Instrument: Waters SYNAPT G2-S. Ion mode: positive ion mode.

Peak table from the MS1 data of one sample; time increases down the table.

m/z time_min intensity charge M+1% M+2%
129.015 0.56 1.4e4 - - -
170.092 0.63 9.1e4 - - -
164.920 0.63 4.4e4 - - -
130.086 0.63 1.8e4 - - -
144.102 0.71 1.2e6 1 6 -
138.055 0.71 5.6e5 - - -
114.066 0.71 4.7e5 - - -
166.084 0.71 3.2e4 - - -
182.057 0.71 2.2e4 - - -
217.154 0.77 3.3e5 - - -
236.998 0.77 2.0e4 - - -
252.972 0.77 1.6e4 - - -
160.097 0.77 1.4e4 - - -
126.091 0.77 1.4e4 - - -
156.077 0.77 1.1e4 - - -
110.060 0.77 9.6e3 - - -
124.087 0.77 8.5e3 - - -
114.055 0.77 6.7e3 - - -
166.098 0.77 5.9e3 - - -
110.071 0.77 5.7e3 - - -
123.055 0.77 5.1e3 - - -
150.077 0.85 1.2e4 - - -
267.058 0.85 1.1e4 - - -
209.092 0.85 1.0e4 - - -
157.073 0.85 9.7e3 - - -
153.066 0.85 8.0e3 - - -
156.064 0.85 7.7e3 - - -
226.069 0.85 5.7e3 - - -
152.032 0.85 5.4e3 - - -
167.056 0.91 2.1e5 - - -
142.086 0.91 3.4e4 - - -
137.046 0.91 3.2e4 - - -
110.035 0.91 2.2e4 - - -
181.072 0.91 2.0e4 - - -
368.152 0.91 1.2e4 - - -
204.123 0.91 9.1e3 - - -
166.072 0.99 2.3e5 1 7 -
325.052 0.99 1.6e4 1 15 -
149.046 0.99 1.3e4 - - -
153.040 0.99 9.1e3 - - -
230.186 0.99 6.9e3 - - -
124.050 0.99 6.2e3 - - -
201.955 0.99 5.6e3 - - -
239.100 1.05 6.8e4 1 21 -
235.119 1.05 5.6e4 - - -
220.119 1.05 3.0e4 1 12 -
202.118 1.05 2.1e4 - - -
217.118 1.05 1.2e4 - - -
262.128 1.05 1.2e4 - - -
136.076 1.05 1.1e4 - - -
160.108 1.05 9.8e3 - - -
130.050 1.05 8.9e3 - - -
383.093 1.05 8.7e3 - - -
182.080 1.05 8.6e3 - - -
184.059 1.05 8.4e3 - - -
194.042 1.05 6.9e3 - - -
112.076 1.05 6.7e3 - - -
157.097 1.05 6.6e3 - - -
146.081 1.05 5.9e3 - - -
171.113 1.05 5.7e3 - - -
185.103 1.05 5.5e3 - - -
367.062 1.05 5.4e3 - - -
180.102 1.05 5.4e3 - - -
119.049 1.05 5.1e3 - - -
245.063 1.11 2.6e4 - - -
199.021 1.11 1.9e4 - - -
247.128 1.11 1.8e4 - - -
344.059 1.11 1.7e4 - - -
199.107 1.11 1.4e4 1 15 -
122.096 1.11 1.4e4 - - -
262.037 1.11 1.4e4 - - -
357.102 1.11 1.4e4 1 23 -
216.032 1.11 1.3e4 - - -
284.019 1.11 1.1e4 - - -
118.086 1.11 9.2e3 - - -
306.000 1.11 6.5e3 - - -
231.084 1.19 4.5e5 1 7 -
272.110 1.19 3.8e4 1 12 -
379.085 1.19 1.5e4 - - -
205.054 1.19 8.2e3 - - -
222.037 1.19 7.1e3 - - -
143.034 1.19 6.2e3 - - -
112.050 1.19 6.0e3 - - -
198.075 1.19 5.9e3 - - -
284.110 1.24 6.0e4 1 11 -
241.154 1.24 3.7e4 1 12 -
159.149 1.24 2.4e4 - - -
341.046 1.24 1.1e4 - - -
142.123 1.24 1.0e4 - - -
125.023 1.24 1.0e4 - - -
253.116 1.24 9.8e3 - - -
185.067 1.24 8.6e3 - - -
146.060 1.24 8.4e3 - - -
245.160 1.24 6.8e3 - - -
298.089 1.24 6.8e3 - - -
267.077 1.24 6.2e3 1 19 -
174.124 1.32 4.3e4 1 8 -
326.086 1.32 1.5e4 - - -
144.065 1.32 6.0e3 - - -
460.140 1.32 5.2e3 1 26 -
